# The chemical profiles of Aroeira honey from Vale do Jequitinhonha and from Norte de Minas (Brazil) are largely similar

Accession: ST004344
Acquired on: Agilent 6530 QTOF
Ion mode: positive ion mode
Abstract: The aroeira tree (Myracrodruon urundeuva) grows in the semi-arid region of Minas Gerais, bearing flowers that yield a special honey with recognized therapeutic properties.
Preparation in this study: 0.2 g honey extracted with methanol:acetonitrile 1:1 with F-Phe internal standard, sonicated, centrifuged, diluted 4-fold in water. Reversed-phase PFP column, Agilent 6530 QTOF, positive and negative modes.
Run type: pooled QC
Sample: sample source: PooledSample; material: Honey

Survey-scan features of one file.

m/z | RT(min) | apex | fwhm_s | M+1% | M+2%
325.021 | 2.82 | 2.4e3 | 5 | - | -
176.034 | 2.82 | 1.7e3 | 8 | - | -
627.118 | 2.82 | 1.7e3 | 4 | - | -
101.008 | 2.82 | 1.7e3 | 15 | - | -
183.051 | 2.82 | 1.3e3 | 8 | - | -
217.029 | 2.82 | 1.2e3 | 13 | - | -
495.076 | 2.82 | 1.2e3 | 4 | - | -
309.125 | 2.82 | 1.2e3 | 7 | - | -
591.140 | 2.82 | 1.1e3 | 4 | - | -
286.092 | 2.83 | 2.9e3 | 17 | - | -
397.094 | 2.83 | 2.9e3 | 7 | - | -
465.068 | 2.83 | 2.9e3 | 6 | - | -
445.113 | 2.83 | 2.6e3 | 4 | - | -
309.049 | 2.83 | 2.4e3 | 8 | - | -
175.021 | 2.83 | 1.8e3 | 9 | - | -
525.143 | 2.83 | 1.6e3 | 5 | - | -
302.145 | 2.83 | 1.5e3 | 8 | - | -
208.101 | 2.83 | 1.4e3 | 9 | - | -
157.046 | 2.83 | 1.4e3 | 4 | - | -
144.022 | 2.83 | 1.4e3 | 13 | - | -
475.077 | 2.83 | 1.2e3 | 3 | - | -
125.071 | 2.83 | 4.3e3 | 8 | - | -
114.948 | 2.83 | 3.8e3 | 24 | - | -
133.049 | 2.83 | 2.6e3 | 10 | - | -
411.092 | 2.83 | 2.1e3 | 9 | - | -
390.139 | 2.83 | 2.0e3 | 8 | - | -
319.147 | 2.83 | 1.7e3 | 10 | - | -
152.986 | 2.84 | 3.0e3 | 21 | - | -
265.001 | 2.84 | 2.8e3 | 4 | - | -
204.980 | 2.84 | 1.6e3 | 7 | - | -
131.017 | 2.84 | 1.6e3 | 12 | - | -
304.104 | 2.84 | 1.4e3 | 5 | - | -
283.044 | 2.84 | 1.3e3 | 7 | - | -
293.073 | 2.84 | 1.1e3 | 10 | - | -
174.043 | 2.84 | 1.0e3 | 11 | - | -
110.048 | 2.85 | 3.0e3 | 8 | - | -
276.143 | 2.85 | 1.3e3 | 10 | - | -
257.057 | 2.85 | 1.1e3 | 5 | - | -
179.055 | 2.85 | 1.0e3 | 6 | - | -
422.166 | 2.86 | 3.1e3 | 12 | - | -
273.073 | 2.86 | 1.9e3 | 5 | - | -
199.029 | 2.86 | 1.9e3 | 3 | - | -
280.093 | 2.86 | 1.6e3 | 5 | - | -
337.162 | 2.86 | 1.3e3 | 8 | - | -
453.030 | 2.86 | 1.2e3 | 13 | - | -
597.109 | 2.87 | 2.0e3 | 20 | - | -
265.048 | 2.87 | 1.6e3 | 6 | - | -
274.093 | 2.87 | 1.4e3 | 3 | - | -
234.146 | 2.87 | 1.4e3 | 3 | - | -
301.014 | 2.87 | 1.3e3 | 11 | - | -
223.064 | 2.87 | 1.2e3 | 6 | - | -
156.020 | 2.87 | 1.2e3 | 6 | - | -
114.997 | 2.88 | 1.8e3 | 22 | - | -
271.047 | 2.88 | 1.7e3 | 7 | - | -
252.960 | 2.88 | 1.3e3 | 6 | - | -
358.137 | 2.88 | 1.3e3 | 5 | - | -
305.137 | 2.88 | 1.2e3 | 5 | - | -
319.063 | 2.89 | 3.6e3 | 9 | - | -
200.548 | 2.89 | 1.7e3 | 8 | - | -
451.141 | 2.89 | 1.6e3 | 8 | - | -
120.055 | 2.89 | 1.4e3 | 9 | - | -
271.042 | 2.89 | 1.4e3 | 6 | - | -
215.016 | 2.89 | 1.4e3 | 5 | - | -
321.053 | 2.89 | 1.1e3 | 5 | - | -
280.064 | 2.89 | 3.4e3 | 3 | - | -
272.569 | 2.89 | 2.9e3 | 5 | - | -
130.993 | 2.89 | 2.3e3 | 26 | - | -
479.047 | 2.89 | 2.2e3 | 17 | - | -
333.078 | 2.89 | 2.0e3 | 11 | - | -
274.130 | 2.89 | 1.8e3 | 9 | - | -
171.020 | 2.89 | 1.7e3 | 5 | - | -
142.995 | 2.89 | 1.5e3 | 4 | - | -
160.099 | 2.89 | 1.4e3 | 11 | - | -
143.082 | 2.89 | 1.3e3 | 16 | - | -
190.032 | 2.89 | 1.2e3 | 4 | - | -
175.021 | 2.89 | 1.1e3 | 5 | - | -
253.070 | 2.89 | 1.1e3 | 4 | - | -
210.968 | 2.89 | 1.1e3 | 8 | - | -
140.987 | 2.90 | 2.7e3 | 20 | - | -
188.092 | 2.90 | 1.8e3 | 4 | - | -
160.096 | 2.90 | 1.8e3 | 5 | - | -
212.055 | 2.90 | 1.7e3 | 6 | - | -
387.039 | 2.90 | 1.3e3 | 7 | - | -
219.018 | 2.91 | 3.9e3 | 24 | - | -
252.956 | 2.91 | 1.8e3 | 35 | - | -
168.958 | 2.91 | 1.5e3 | 15 | - | -
112.992 | 2.91 | 1.3e3 | 22 | - | -
407.112 | 2.91 | 1.2e3 | 4 | - | -
249.047 | 2.91 | 1.2e3 | 6 | - | -
280.096 | 2.91 | 1.1e3 | 9 | - | -
169.008 | 2.92 | 4.2e3 | 26 | - | -
451.031 | 2.92 | 2.6e3 | 20 | - | -
332.967 | 2.92 | 2.6e3 | 17 | - | -
168.063 | 2.92 | 1.4e3 | 3 | - | -
212.924 | 2.92 | 1.4e3 | 17 | - | -
369.079 | 2.92 | 1.2e3 | 5 | - | -
307.106 | 2.92 | 1.1e3 | 7 | - | -
182.535 | 2.92 | 1.1e3 | 13 | - | -
169.007 | 2.93 | 3.8e3 | 10 | - | -
497.057 | 2.93 | 3.5e3 | 23 | - | -
437.058 | 2.93 | 2.3e3 | 7 | - | -
203.098 | 2.93 | 2.1e3 | 3 | - | -
313.101 | 2.93 | 2.0e3 | 9 | - | -
140.962 | 2.93 | 1.6e3 | 22 | - | -
511.153 | 2.93 | 1.4e3 | 6 | - | -
176.968 | 2.93 | 1.2e3 | 12 | - | -
129.010 | 2.93 | 1.2e3 | 14 | - | -
270.967 | 2.94 | 4.7e3 | 30 | 15 | 42
279.040 | 2.94 | 2.2e3 | 22 | - | -
290.091 | 2.94 | 1.4e3 | 7 | - | -
180.066 | 2.94 | 1.4e3 | 4 | - | -
453.023 | 2.94 | 1.4e3 | 5 | - | -
110.066 | 2.94 | 1.3e3 | 5 | - | -
288.139 | 2.94 | 1.1e3 | 6 | - | -
123.044 | 2.94 | 1.1e3 | 8 | - | -
232.133 | 2.94 | 4.4e3 | 133 | - | -
145.009 | 2.94 | 3.6e3 | 23 | - | -
289.050 | 2.94 | 1.7e3 | 11 | - | -
305.136 | 2.94 | 1.6e3 | 8 | - | -
234.146 | 2.94 | 1.6e3 | 4 | - | -
211.018 | 2.94 | 1.4e3 | 25 | - | -
350.110 | 2.94 | 1.3e3 | 9 | - | -
319.152 | 2.94 | 1.2e3 | 3 | - | -
436.062 | 2.94 | 1.2e3 | 14 | - | -
296.124 | 2.95 | 3.3e3 | 11 | - | -
154.087 | 2.95 | 3.1e3 | 8 | - | -
110.011 | 2.95 | 1.8e3 | 8 | - | -
236.990 | 2.95 | 1.1e3 | 4 | - | -
423.111 | 2.95 | 1.1e3 | 6 | - | -
305.133 | 2.96 | 1.7e3 | 7 | - | -
398.202 | 2.96 | 1.2e3 | 9 | - | -
297.240 | 2.96 | 1.1e3 | 4 | - | -
122.097 | 2.97 | 2.7e3 | 4 | - | -
200.092 | 2.97 | 1.9e3 | 9 | - | -
159.021 | 2.97 | 1.7e3 | 18 | - | -
525.138 | 2.97 | 1.3e3 | 7 | - | -
486.178 | 2.97 | 1.1e3 | 5 | - | -
114.061 | 2.97 | 1.1e3 | 5 | - | -
158.117 | 2.97 | 1.0e3 | 5 | - | -
206.983 | 2.97 | 1.0e3 | 5 | - | -
126.091 | 2.98 | 4.3e3 | 11 | - | -
247.077 | 2.98 | 2.5e3 | 6 | - | -
322.148 | 2.98 | 1.8e3 | 13 | - | -
288.108 | 2.98 | 1.7e3 | 9 | - | -
205.060 | 2.98 | 1.6e3 | 11 | - | -
109.943 | 2.98 | 1.5e3 | 4 | - | -
303.068 | 2.98 | 1.1e3 | 9 | - | -
305.084 | 2.99 | 4.7e3 | 18 | - | -
301.017 | 2.99 | 1.5e3 | 13 | - | -
127.073 | 2.99 | 1.2e3 | 14 | - | -
126.970 | 2.99 | 1.8e3 | 19 | - | -
233.030 | 2.99 | 1.4e3 | 7 | - | -
310.090 | 2.99 | 1.2e3 | 10 | - | -
272.113 | 2.99 | 1.1e3 | 10 | - | -
395.175 | 2.99 | 1.1e3 | 6 | - | -
437.055 | 3.00 | 2.4e3 | 23 | - | -
261.032 | 3.00 | 1.3e3 | 6 | - | -
128.954 | 3.00 | 1.3e3 | 8 | - | -
491.137 | 3.00 | 1.3e3 | 13 | - | -
290.094 | 3.00 | 1.3e3 | 7 | - | -
274.090 | 3.00 | 1.3e3 | 4 | - | -
302.145 | 3.01 | 1.9e3 | 8 | - | -
258.133 | 3.01 | 1.7e3 | 13 | - | -
333.118 | 3.01 | 1.5e3 | 4 | - | -
460.202 | 3.01 | 1.3e3 | 4 | - | -
437.126 | 3.02 | 2.0e3 | 20 | - | -
333.114 | 3.02 | 1.8e3 | 5 | - | -
144.981 | 3.02 | 1.7e3 | 23 | - | -
150.076 | 3.02 | 1.6e3 | 5 | - | -
168.957 | 3.02 | 1.3e3 | 6 | - | -
295.012 | 3.03 | 1.4e3 | 9 | - | -
276.075 | 3.03 | 1.1e3 | 3 | - | -
231.043 | 3.03 | 1.0e3 | 6 | - | -
265.024 | 3.04 | 4.1e3 | 29 | - | -
302.085 | 3.04 | 2.0e3 | 6 | - | -
259.079 | 3.04 | 1.7e3 | 2 | - | -
393.300 | 3.04 | 1.3e3 | 6 | - | -
196.955 | 3.04 | 1.3e3 | 7 | - | -
146.090 | 3.05 | 4.1e3 | 3 | - | -
331.100 | 3.05 | 2.1e3 | 13 | - | -
274.134 | 3.05 | 1.7e3 | 8 | - | -
301.014 | 3.05 | 1.6e3 | 4 | - | -
203.097 | 3.05 | 1.5e3 | 3 | - | -
239.015 | 3.05 | 1.3e3 | 6 | - | -
261.027 | 3.05 | 1.2e3 | 3 | - | -
275.118 | 3.05 | 1.1e3 | 3 | - | -
144.066 | 3.05 | 3.9e3 | 4 | - | -
159.020 | 3.05 | 1.3e3 | 3 | - | -
207.027 | 3.05 | 1.1e3 | 5 | - | -
261.096 | 3.06 | 4.5e3 | 5 | - | -
112.078 | 3.06 | 2.2e3 | 8 | - | -
140.959 | 3.06 | 1.4e3 | 4 | - | -
142.993 | 3.06 | 1.3e3 | 8 | - | -
377.105 | 3.07 | 2.6e3 | 12 | - | -
382.145 | 3.07 | 1.8e3 | 29 | - | -
394.169 | 3.07 | 1.2e3 | 10 | - | -
318.154 | 3.07 | 1.2e3 | 5 | - | -
136.989 | 3.07 | 1.1e3 | 3 | - | -
287.075 | 3.08 | 1.9e3 | 20 | - | -
161.027 | 3.08 | 1.4e3 | 7 | - | -
288.103 | 3.08 | 1.1e3 | 3 | - | -
122.097 | 3.09 | 2.6e3 | 3 | - | -
205.064 | 3.09 | 1.4e3 | 9 | - | -
332.133 | 3.09 | 1.4e3 | 13 | - | -
200.046 | 3.10 | 2.2e3 | 3 | - | -
212.925 | 3.10 | 1.4e3 | 14 | - | -
180.975 | 3.10 | 1.4e3 | 49 | - | -
202.107 | 3.10 | 1.3e3 | 21 | - | -
171.021 | 3.10 | 1.3e3 | 4 | - | -
314.085 | 3.10 | 3.9e3 | 5 | - | -
393.100 | 3.10 | 2.3e3 | 25 | - | -
128.107 | 3.10 | 2.1e3 | 4 | - | -
110.071 | 3.10 | 2.1e3 | 8 | - | -
130.050 | 3.10 | 2.0e3 | 5 | - | -
109.051 | 3.10 | 1.8e3 | 5 | - | -
176.967 | 3.10 | 1.5e3 | 6 | - | -
140.961 | 3.10 | 1.4e3 | 7 | - | -
174.113 | 3.10 | 1.4e3 | 7 | - | -
126.969 | 3.10 | 1.4e3 | 24 | - | -
185.037 | 3.10 | 1.3e3 | 6 | - | -
196.952 | 3.10 | 1.2e3 | 25 | - | -
217.127 | 3.11 | 4.1e3 | 7 | - | -
298.114 | 3.11 | 3.2e3 | 11 | 26 | -
156.101 | 3.11 | 2.3e3 | 4 | - | -
172.061 | 3.11 | 1.6e3 | 3 | - | -
142.946 | 3.12 | 1.5e3 | 19 | - | -
160.096 | 3.13 | 1.5e3 | 10 | - | -
242.063 | 3.13 | 1.5e3 | 4 | - | -
207.031 | 3.13 | 1.2e3 | 15 | - | -
316.994 | 3.14 | 3.7e3 | 31 | - | -
161.066 | 3.14 | 3.0e3 | 13 | - | -
141.004 | 3.14 | 1.5e3 | 17 | - | -
254.993 | 3.14 | 1.4e3 | 5 | - | -
113.023 | 3.14 | 1.3e3 | 8 | - | -
242.104 | 3.14 | 1.2e3 | 12 | - | -
198.113 | 3.15 | 3.0e3 | 11 | - | -
167.028 | 3.15 | 2.0e3 | 3 | - | -
170.082 | 3.15 | 1.9e3 | 5 | - | -
160.099 | 3.15 | 1.7e3 | 5 | - | -
297.238 | 3.15 | 1.1e3 | 5 | - | -
278.124 | 3.16 | 1.3e3 | 11 | - | -
146.081 | 3.16 | 2.5e3 | 6 | - | -
249.040 | 3.16 | 1.3e3 | 9 | - | -
168.959 | 3.16 | 1.1e3 | 4 | - | -
272.963 | 3.18 | 1.5e3 | 14 | - | -
249.045 | 3.18 | 1.4e3 | 4 | - | -
417.051 | 3.18 | 1.2e3 | 6 | - | -
289.050 | 3.18 | 1.0e3 | 5 | - | -
286.091 | 3.19 | 1.6e3 | 8 | - | -
203.094 | 3.19 | 1.3e3 | 7 | - | -
236.149 | 3.20 | 3.9e3 | 7 | - | -
292.147 | 3.20 | 1.6e3 | 9 | - | -
303.117 | 3.20 | 1.5e3 | 3 | - | -
239.015 | 3.20 | 1.2e3 | 12 | - | -
132.101 | 3.20 | 1.1e3 | 24 | - | -
367.112 | 3.21 | 1.9e3 | 7 | - | -
140.986 | 3.21 | 1.8e3 | 13 | - | -
305.123 | 3.21 | 1.2e3 | 12 | - | -
152.070 | 3.21 | 4.9e3 | 6 | 18 | -
122.095 | 3.21 | 2.4e3 | 3 | - | -
287.073 | 3.21 | 1.8e3 | 15 | - | -
149.061 | 3.21 | 1.7e3 | 12 | - | -
297.240 | 3.21 | 1.6e3 | 10 | - | -
319.102 | 3.21 | 1.4e3 | 7 | - | -
122.967 | 3.21 | 1.3e3 | 6 | - | -
162.076 | 3.22 | 2.1e3 | 3 | - | -
186.113 | 3.22 | 1.7e3 | 4 | - | -
112.955 | 3.22 | 1.5e3 | 35 | - | -
315.160 | 3.22 | 1.5e3 | 5 | - | -
298.108 | 3.22 | 1.4e3 | 5 | - | -
309.125 | 3.22 | 1.1e3 | 14 | - | -
113.060 | 3.22 | 1.0e3 | 4 | - | -
349.107 | 3.23 | 1.9e3 | 6 | - | -
329.173 | 3.23 | 1.4e3 | 8 | - | -
174.991 | 3.23 | 1.3e3 | 8 | - | -
246.134 | 3.24 | 2.6e3 | 5 | - | -
185.041 | 3.24 | 1.7e3 | 12 | - | -
279.159 | 3.24 | 1.4e3 | 16 | - | -
303.150 | 3.24 | 1.3e3 | 5 | - | -
140.958 | 3.25 | 2.1e3 | 36 | - | -
359.096 | 3.25 | 1.9e3 | 5 | - | -
309.049 | 3.25 | 1.1e3 | 9 | - | -
142.993 | 3.26 | 1.6e3 | 6 | - | -
354.141 | 3.26 | 1.2e3 | 5 | - | -
279.040 | 3.26 | 1.1e3 | 8 | - | -
141.006 | 3.26 | 1.0e3 | 6 | - | -
189.009 | 3.27 | 1.7e3 | 9 | - | -
128.985 | 3.27 | 1.5e3 | 6 | - | -
290.124 | 3.29 | 1.6e3 | 8 | - | -
111.044 | 3.29 | 1.3e3 | 12 | - | -
441.298 | 3.29 | 1.1e3 | 20 | 79 | -
141.958 | 3.29 | 1.1e3 | 15 | - | -
345.059 | 3.30 | 3.2e3 | 5 | - | -
260.112 | 3.30 | 1.8e3 | 10 | - | -
159.025 | 3.30 | 1.2e3 | 3 | - | -
112.996 | 3.30 | 1.0e3 | 6 | - | -
261.094 | 3.31 | 4.2e3 | 4 | - | -
321.116 | 3.31 | 1.7e3 | 5 | - | -
280.103 | 3.31 | 1.4e3 | 5 | - | -
332.966 | 3.31 | 1.2e3 | 23 | - | -
382.149 | 3.31 | 1.1e3 | 6 | - | -
261.096 | 3.32 | 4.1e3 | 3 | - | -
122.096 | 3.32 | 2.4e3 | 5 | - | -
140.956 | 3.32 | 2.0e3 | 4 | - | -
141.001 | 3.32 | 1.5e3 | 8 | - | -
261.130 | 3.32 | 1.1e3 | 6 | - | -
166.959 | 3.32 | 1.0e3 | 18 | - | -
142.087 | 3.32 | 2.0e3 | 3 | - | -
122.966 | 3.32 | 1.9e3 | 4 | - | -
184.096 | 3.32 | 1.1e3 | 4 | - | -
255.267 | 3.32 | 1.1e3 | 4 | - | -
464.373 | 3.33 | 1.8e3 | 3 | - | -
172.096 | 3.33 | 1.5e3 | 3 | - | -
168.957 | 3.33 | 1.2e3 | 6 | - | -
217.069 | 3.34 | 3.3e3 | 3 | - | -
274.137 | 3.34 | 2.3e3 | 7 | - | -
288.107 | 3.36 | 1.6e3 | 5 | - | -
162.074 | 3.36 | 1.3e3 | 7 | - | -
198.970 | 3.36 | 1.0e3 | 11 | - | -
182.082 | 3.37 | 4.5e3 | 3 | - | -
424.181 | 3.37 | 3.2e3 | 4 | 23 | -
200.128 | 3.37 | 3.1e3 | 5 | - | -
333.115 | 3.37 | 2.6e3 | 4 | - | -
436.194 | 3.37 | 2.3e3 | 3 | - | -
160.133 | 3.37 | 2.2e3 | 3 | - | -
186.113 | 3.37 | 1.9e3 | 6 | - | -
290.159 | 3.37 | 1.9e3 | 4 | - | -
460.147 | 3.37 | 1.8e3 | 3 | - | -
144.065 | 3.37 | 1.8e3 | 3 | - | -
140.107 | 3.37 | 1.7e3 | 3 | - | -
123.046 | 3.37 | 1.5e3 | 6 | - | -
270.099 | 3.37 | 1.4e3 | 4 | - | -
113.034 | 3.37 | 1.4e3 | 3 | - | -
191.038 | 3.37 | 1.3e3 | 4 | - | -
332.139 | 3.37 | 1.1e3 | 5 | - | -
108.047 | 3.37 | 1.1e3 | 5 | - | -
150.088 | 3.37 | 4.5e3 | 3 | - | -
296.077 | 3.37 | 4.4e3 | 3 | - | -
378.176 | 3.37 | 4.1e3 | 4 | 20 | -
192.065 | 3.37 | 4.0e3 | 3 | - | -
509.148 | 3.37 | 3.9e3 | 3 | 30 | -
114.055 | 3.37 | 3.3e3 | 4 | - | -
476.137 | 3.37 | 3.2e3 | 3 | - | -
465.122 | 3.37 | 2.9e3 | 5 | - | -
276.090 | 3.37 | 2.8e3 | 4 | - | -
142.050 | 3.37 | 2.6e3 | 3 | - | -
380.190 | 3.37 | 2.5e3 | 6 | - | -
374.178 | 3.37 | 2.3e3 | 4 | - | -
392.189 | 3.37 | 2.2e3 | 3 | 42 | -
256.154 | 3.37 | 2.2e3 | 5 | - | -
210.076 | 3.37 | 2.1e3 | 4 | - | -
510.115 | 3.37 | 1.9e3 | 2 | - | -
421.131 | 3.37 | 1.8e3 | 4 | - | -
114.092 | 3.37 | 1.8e3 | 3 | - | -
286.091 | 3.37 | 1.7e3 | 7 | - | -
451.144 | 3.37 | 1.6e3 | 5 | - | -
358.149 | 3.37 | 1.4e3 | 4 | - | -
390.138 | 3.37 | 1.4e3 | 3 | - | -
154.051 | 3.37 | 1.4e3 | 4 | - | -
522.217 | 3.37 | 1.3e3 | 3 | - | -
272.148 | 3.37 | 1.3e3 | 4 | - | -
540.230 | 3.37 | 1.2e3 | 4 | - | -
376.159 | 3.37 | 1.2e3 | 4 | - | -
396.147 | 3.37 | 1.2e3 | 4 | - | -
348.165 | 3.37 | 1.2e3 | 3 | - | -
305.120 | 3.37 | 1.1e3 | 3 | - | -
290.128 | 3.37 | 1.0e3 | 5 | - | -
393.137 | 3.38 | 4.4e3 | 4 | - | -
331.098 | 3.38 | 3.9e3 | 9 | - | -
231.083 | 3.38 | 2.7e3 | 4 | - | -
107.049 | 3.38 | 1.9e3 | 3 | - | -
228.081 | 3.38 | 1.8e3 | 4 | - | -
102.128 | 3.38 | 1.8e3 | 7 | - | -
377.104 | 3.38 | 1.8e3 | 6 | - | -
305.080 | 3.38 | 1.7e3 | 4 | - | -
436.145 | 3.38 | 1.5e3 | 3 | - | -
319.098 | 3.38 | 1.4e3 | 11 | - | -
214.107 | 3.38 | 1.4e3 | 5 | - | -
398.155 | 3.38 | 1.3e3 | 4 | - | -
474.166 | 3.38 | 1.2e3 | 3 | - | -
248.097 | 3.38 | 1.1e3 | 3 | - | -
196.096 | 3.38 | 1.1e3 | 5 | - | -
122.057 | 3.38 | 1.1e3 | 15 | - | -
300.145 | 3.38 | 1.0e3 | 3 | - | -
370.111 | 3.38 | 1.0e3 | 3 | - | -
158.153 | 3.39 | 2.1e3 | 4 | - | -
330.154 | 3.39 | 1.8e3 | 4 | - | -
317.088 | 3.39 | 1.8e3 | 4 | - | -
152.071 | 3.40 | 1.9e3 | 8 | - | -
247.079 | 3.40 | 1.2e3 | 3 | - | -
345.060 | 3.41 | 3.7e3 | 3 | - | -
204.057 | 3.41 | 1.7e3 | 22 | - | -
315.151 | 3.42 | 1.1e3 | 3 | - | -
106.972 | 3.42 | 1.1e3 | 25 | - | -
122.965 | 3.43 | 1.6e3 | 9 | - | -
212.923 | 3.43 | 1.3e3 | 8 | - | -
116.071 | 3.43 | 4.2e3 | 7 | - | -
435.056 | 3.43 | 1.2e3 | 12 | - | -
109.944 | 3.44 | 2.0e3 | 5 | - | -
254.994 | 3.44 | 1.5e3 | 24 | - | -
